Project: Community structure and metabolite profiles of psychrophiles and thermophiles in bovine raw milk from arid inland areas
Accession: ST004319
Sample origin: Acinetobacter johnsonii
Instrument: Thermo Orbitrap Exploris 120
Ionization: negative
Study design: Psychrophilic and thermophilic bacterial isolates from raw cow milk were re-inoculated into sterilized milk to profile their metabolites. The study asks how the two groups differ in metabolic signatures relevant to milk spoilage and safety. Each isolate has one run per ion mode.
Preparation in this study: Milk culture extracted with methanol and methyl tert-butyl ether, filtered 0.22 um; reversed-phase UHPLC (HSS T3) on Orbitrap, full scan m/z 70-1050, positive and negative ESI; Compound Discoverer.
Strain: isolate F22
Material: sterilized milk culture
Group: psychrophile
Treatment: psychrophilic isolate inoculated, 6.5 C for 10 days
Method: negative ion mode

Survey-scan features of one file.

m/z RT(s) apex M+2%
347.024 17 9.9e3 -
118.927 17 1.0e5 -
130.999 17 1.2e4 -
112.988 17 1.1e4 -
234.922 17 1.1e4 -
139.999 18 1.6e4 -
303.005 18 1.4e4 -
100.934 18 4.1e4 -
391.883 18 1.5e4 -
191.020 18 9.9e3 -
388.882 18 1.3e4 -
301.968 18 1.2e4 -
376.888 18 1.1e4 -
286.987 18 1.1e4 -
127.004 18 1.0e4 -
156.067 18 1.1e4 -
193.051 18 1.1e4 -
174.042 18 9.7e3 -
183.103 19 1.4e4 -
199.135 19 1.2e4 -
468.893 19 1.1e4 -
289.938 19 1.1e4 -
186.078 19 1.0e4 -
370.890 19 9.9e3 -
145.099 19 9.8e3 -
116.036 19 2.5e4 -
506.817 19 1.7e4 -
292.892 20 3.2e4 -
163.062 20 1.3e4 -
466.974 20 1.1e4 -
310.903 20 3.3e4 -
212.104 20 1.7e4 -
130.999 20 1.1e4 -
132.901 20 1.1e4 -
246.887 20 1.4e4 -
151.062 20 1.0e4 -
140.987 21 2.3e4 -
473.892 21 1.0e4 -
142.999 21 1.1e4 -
292.105 21 9.9e3 -
220.961 21 1.2e4 -
130.015 21 1.2e4 -
284.268 21 1.2e4 -
175.025 21 1.7e4 -
306.858 21 1.3e4 -
173.055 22 2.1e4 -
126.031 22 1.7e4 -
199.098 22 1.3e4 -
412.924 22 1.4e4 -
139.004 22 1.4e4 -
270.977 22 1.3e4 -
472.891 22 1.3e4 -
361.027 22 1.2e4 -
312.096 22 1.2e4 -
198.005 22 1.1e4 -
236.878 22 1.1e4 -
149.047 22 1.3e4 -
275.889 23 2.2e4 -
171.911 23 1.7e4 -
288.950 23 1.7e4 -
178.903 23 1.2e4 -
232.932 23 1.0e4 -
116.072 23 4.1e4 -
476.893 23 9.8e3 -
255.881 23 3.8e4 -
470.861 23 1.4e4 -
373.008 23 1.0e4 -
101.025 24 1.3e5 -
129.056 24 1.4e5 -
215.129 24 1.2e4 -
191.051 24 1.1e4 -
161.050 24 1.1e4 -
256.881 24 9.9e3 -
187.109 24 1.1e4 -
157.051 24 1.0e4 -
232.047 25 1.3e4 -
512.968 25 1.2e4 -
127.040 25 1.2e4 -
182.010 25 1.0e4 -
288.910 25 2.5e4 -
197.023 25 1.1e4 -
258.922 25 1.1e4 -
227.130 25 9.5e3 -
471.892 25 1.3e4 -
101.934 25 1.0e4 -
195.895 26 1.4e4 -
219.963 26 1.2e4 -
191.063 26 1.1e4 -
370.890 26 1.0e4 -
473.893 26 1.0e4 -
129.056 26 1.4e5 -
173.056 27 1.8e4 -
298.248 27 1.3e4 -
193.051 27 1.3e4 -
424.913 27 1.0e4 -
155.994 27 9.8e3 -
375.007 27 1.5e4 -
181.051 27 9.6e3 -
425.990 27 1.3e4 -
163.041 27 1.3e4 -
155.947 27 9.6e3 -
232.932 28 1.0e4 -
194.888 28 1.2e4 -
211.932 28 1.1e4 -
173.056 28 2.0e4 -
188.065 29 1.2e4 -
272.865 29 1.2e4 -
173.036 29 1.7e4 -
444.980 29 1.5e4 -
112.988 29 9.9e3 -
191.051 29 1.1e4 -
129.056 30 1.4e5 -
408.926 30 1.2e4 -
473.892 30 9.9e3 -
199.098 30 9.7e3 -
209.935 30 2.5e4 -
474.891 30 1.7e4 -
173.056 30 2.2e4 -
166.015 31 1.1e4 -
154.999 31 1.3e4 -
186.078 31 1.1e4 -
294.954 31 1.2e4 -
369.160 31 1.1e4 -
220.961 31 1.0e4 -
178.949 31 1.0e4 -
158.010 32 1.4e4 -
394.885 32 1.1e4 -
112.004 32 1.2e4 -
132.924 32 2.8e4 -
330.999 32 2.7e4 -
361.027 32 1.1e4 -
256.237 32 1.2e4 -
164.036 32 1.0e4 -
271.897 33 1.3e4 -
289.939 33 1.1e4 -
161.050 33 9.7e3 -
350.847 33 9.5e3 -
315.022 33 3.1e4 -
116.923 33 1.9e4 -
194.888 33 1.7e4 -
178.911 33 1.4e4 -
155.047 33 1.4e4 -
272.960 33 1.6e4 -
402.917 33 1.2e4 -
139.999 33 1.0e4 -
151.062 34 1.2e4 -
258.922 34 9.7e3 -
192.918 34 1.0e4 -
290.935 35 1.1e4 -
101.025 35 1.2e5 -
116.935 35 1.6e4 -
111.020 35 7.3e4 -
418.895 35 1.3e4 -
256.881 35 9.8e3 -
116.923 35 1.8e4 -
293.213 35 1.5e4 -
182.010 35 1.1e4 -
304.915 36 3.4e4 -
278.221 36 1.1e4 -
157.087 36 1.1e4 -
460.957 36 1.0e4 -
163.041 36 9.6e3 -
129.056 37 1.4e5 -
201.114 37 1.5e4 -
214.950 37 2.1e4 -
322.942 37 1.0e4 -
211.932 37 9.7e3 -
337.016 37 9.5e3 -
114.020 38 1.1e4 -
191.051 38 1.0e4 -
311.224 38 9.9e3 -
101.025 38 1.3e5 -
115.921 38 1.4e4 -
343.799 39 9.7e3 -
157.015 39 9.6e3 -
271.897 39 1.2e4 -
205.036 39 1.2e4 -
315.895 39 2.6e4 -
311.857 39 1.7e4 -
248.901 39 1.6e4 -
179.035 39 1.4e4 -
373.008 39 1.2e4 -
330.843 39 1.2e4 -
375.862 39 1.2e4 -
127.004 39 9.8e3 -
316.891 40 1.1e5 11
217.854 40 7.7e4 -
394.869 40 3.3e4 31
356.020 40 2.7e4 -
195.860 40 2.7e4 -
179.883 40 2.5e4 -
218.853 40 2.3e4 -
310.856 40 2.3e4 -
309.857 40 2.2e4 -
292.838 40 2.1e4 -
196.886 40 2.0e4 -
373.810 40 1.9e4 -
270.926 40 1.7e4 -
454.836 40 1.6e4 -
412.782 40 1.6e4 -
414.783 40 1.5e4 -
199.852 40 1.4e4 -
364.880 40 1.4e4 -
308.856 40 1.3e4 -
252.915 40 1.3e4 -
286.987 40 1.2e4 -
189.041 40 1.2e4 -
113.937 40 1.1e4 -
192.929 40 1.1e4 -
255.969 40 1.0e4 -
387.834 40 1.0e4 -
191.051 40 1.0e4 -
168.982 40 7.7e4 -
194.997 40 4.7e4 -
376.858 40 4.5e4 19
154.966 40 3.9e4 -
274.890 40 3.8e4 -
152.987 40 3.7e4 -
214.860 40 3.6e4 -
372.809 40 3.3e4 -
200.987 40 2.9e4 -
182.998 40 2.5e4 -
312.858 40 2.2e4 -
306.858 40 2.0e4 -
173.056 40 1.9e4 -
194.928 40 1.9e4 -
180.913 40 1.7e4 -
174.938 40 1.5e4 -
413.783 40 1.3e4 -
151.062 40 1.2e4 -
332.804 40 1.1e4 -
410.783 40 1.1e4 -
167.003 40 1.1e4 -
320.991 40 9.9e3 -
172.939 40 5.6e4 -
184.959 40 4.4e4 -
100.934 40 3.6e4 -
226.919 40 2.0e4 -
192.895 40 1.6e4 -
164.935 40 1.5e4 -
144.916 40 1.4e4 -
171.943 40 9.5e3 -
159.067 41 2.1e4 -
202.916 41 1.9e4 -
189.078 41 1.7e4 -
191.020 41 1.2e4 -
239.024 41 1.1e4 -
368.919 41 1.1e4 -
273.892 41 1.5e5 -
201.077 41 1.5e4 -
203.093 41 1.3e4 -
314.859 41 1.2e4 -
186.114 41 1.0e4 -
101.025 41 1.3e5 -
275.889 41 2.5e4 -
103.004 41 1.9e4 -
256.881 41 1.0e4 -
376.888 41 9.9e3 -
164.036 41 1.0e4 -
394.884 41 9.7e3 -
129.056 42 1.3e5 -
173.082 42 4.1e4 -
173.056 42 2.0e4 -
369.872 42 1.2e4 -
313.932 42 1.1e4 -
388.882 42 1.1e4 -
146.924 42 1.0e4 -
349.008 42 1.7e4 -
115.004 43 2.2e4 -
166.023 43 1.6e4 -
468.893 43 1.3e4 -
286.913 43 1.6e5 -
232.925 43 6.4e4 -
287.912 43 2.5e4 -
257.820 43 1.3e5 -
209.935 43 1.2e5 43
288.909 43 9.8e4 -
291.858 43 2.3e4 -
177.904 44 1.2e5 -
215.877 44 9.5e4 -
212.928 44 8.0e4 -
167.835 44 3.9e4 -
290.905 44 3.5e4 -
236.917 44 2.5e4 -
411.925 44 1.7e4 -
126.031 44 1.6e4 -
213.018 44 1.5e4 -
421.067 44 1.0e4 -
293.177 44 9.9e3 -
128.893 44 1.5e5 107
132.031 44 1.3e5 -
312.909 44 1.3e5 47
252.942 44 1.2e5 -
165.838 44 9.8e4 -
260.840 44 8.4e4 -
215.033 44 7.3e4 -
132.887 44 6.7e4 -
214.880 44 4.6e4 -
234.932 44 4.3e4 -
393.914 44 3.9e4 -
212.884 44 3.9e4 -
311.913 44 3.8e4 -
390.915 44 3.8e4 -
188.057 44 3.6e4 -
294.964 44 3.6e4 -
414.925 44 3.3e4 -
134.048 44 3.3e4 -
213.005 44 3.0e4 -
398.916 44 3.0e4 -
138.921 44 2.9e4 -
179.857 44 2.9e4 -
253.942 44 2.7e4 -
105.020 44 2.6e4 -
149.046 44 2.4e4 -
140.918 44 2.3e4 -
296.961 44 2.2e4 -
156.896 44 2.2e4 -
102.020 44 2.1e4 -
408.926 44 2.0e4 -
161.843 44 2.0e4 -
433.042 44 1.9e4 -
413.926 44 1.9e4 -
159.846 44 1.8e4 -
229.109 44 1.8e4 -
130.958 44 1.7e4 -
215.093 44 1.7e4 -
325.118 44 1.6e4 -
218.104 44 1.5e4 -
267.073 44 1.5e4 -
166.051 44 1.5e4 -
410.925 44 1.3e4 -
163.062 44 1.3e4 -
194.994 44 1.2e4 -
334.914 44 1.1e4 -
257.838 44 1.7e5 -
177.860 44 1.6e5 -
178.860 44 1.5e5 -
174.861 44 1.5e5 -
238.084 44 1.2e5 -
176.859 44 1.2e5 -
230.802 44 1.2e5 -
153.869 44 1.2e5 -
197.023 44 1.1e5 -
236.800 44 9.7e4 -
182.862 44 9.2e4 -
155.866 44 9.1e4 -
276.932 44 9.0e4 -
301.000 44 8.9e4 -
163.841 44 8.8e4 -
182.857 44 8.7e4 -
260.834 44 8.6e4 -
232.802 44 8.6e4 -
234.803 44 8.1e4 -
144.870 44 8.1e4 -
228.804 44 7.6e4 -
153.020 44 7.5e4 -
138.890 44 7.1e4 -
336.901 44 7.0e4 -
146.867 44 6.7e4 -
179.861 44 6.7e4 -
396.914 44 6.5e4 -
259.835 44 6.2e4 -
354.913 44 5.8e4 -
329.924 44 5.7e4 -
254.939 44 5.6e4 -
233.801 44 5.6e4 -
334.902 44 5.4e4 -
215.068 44 5.2e4 -
262.837 44 5.0e4 -
212.105 44 4.9e4 -
352.912 44 4.6e4 -
184.859 44 4.1e4 -
332.902 44 4.1e4 -
164.012 44 4.1e4 -
333.904 44 4.1e4 -
181.858 44 4.1e4 -
394.913 44 4.1e4 -
356.916 44 4.0e4 -
201.803 44 3.9e4 -
335.903 44 3.9e4 -
199.020 44 3.8e4 -
221.959 44 3.8e4 -
277.060 44 3.4e4 -
302.002 44 3.3e4 -
116.036 44 3.3e4 -
125.025 44 3.2e4 -
395.915 44 3.2e4 -
148.864 44 3.1e4 -
119.035 44 3.0e4 -
338.904 44 2.9e4 -
199.955 44 2.9e4 -
251.946 44 2.9e4 -
223.956 44 2.8e4 -
348.915 44 2.8e4 -
137.874 44 2.7e4 -
288.987 44 2.7e4 -
353.913 44 2.6e4 -
350.912 44 2.5e4 -
176.057 44 2.5e4 -
392.914 44 2.4e4 -
